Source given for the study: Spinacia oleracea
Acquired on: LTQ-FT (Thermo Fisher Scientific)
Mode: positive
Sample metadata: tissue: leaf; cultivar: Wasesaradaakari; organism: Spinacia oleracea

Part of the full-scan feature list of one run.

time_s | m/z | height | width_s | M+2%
1382 | 267.741 | 1.6e4 | 8 | -
1382 | 460.704 | 1.3e4 | 33 | -
1382 | 425.263 | 1.1e4 | 15 | -
1382 | 502.585 | 1.0e4 | 38 | -
1384 | 691.077 | 2.3e4 | 8 | -
1384 | 921.420 | 1.5e4 | 57 | -
1384 | 1105.700 | 1.3e4 | 19 | -
1384 | 1382.110 | 1.3e4 | 19 | -
1384 | 523.218 | 9.8e3 | 8 | -
1384 | 614.302 | 9.3e3 | 14 | -
1386 | 349.186 | 1.9e4 | 6 | -
1386 | 552.870 | 1.6e4 | 12 | -
1386 | 1063.331 | 1.2e4 | 8 | -
1386 | 266.233 | 1.0e4 | 23 | -
1388 | 350.117 | 2.9e4 | 73 | -
1388 | 394.879 | 9.7e3 | 22 | -
1390 | 650.267 | 3.2e4 | 8 | -
1390 | 691.069 | 2.3e4 | 16 | -
1390 | 614.285 | 2.2e4 | 17 | -
1390 | 552.860 | 2.0e4 | 31 | -
1390 | 394.898 | 1.4e4 | 18 | -
1390 | 502.601 | 1.4e4 | 19 | -
1390 | 425.277 | 1.2e4 | 16 | -
1390 | 460.719 | 1.2e4 | 19 | -
1390 | 368.576 | 9.3e3 | 41 | -
1390 | 378.030 | 9.0e3 | 46 | -
1392 | 416.615 | 2.4e4 | 10 | -
1392 | 277.738 | 1.6e4 | 10 | -
1392 | 619.204 | 1.4e4 | 8 | -
1392 | 834.158 | 1.2e4 | 8 | -
1394 | 1091.496 | 2.7e4 | 8 | -
1394 | 649.235 | 2.4e4 | 15 | -
1394 | 691.040 | 2.3e4 | 12 | -
1394 | 614.258 | 2.3e4 | 16 | -
1394 | 833.247 | 1.8e4 | 10 | -
1394 | 552.835 | 1.8e4 | 15 | -
1394 | 502.577 | 1.3e4 | 16 | -
1394 | 394.885 | 1.3e4 | 6 | -
1394 | 1226.524 | 9.8e3 | 10 | -
1394 | 1442.497 | 8.6e3 | 10 | -
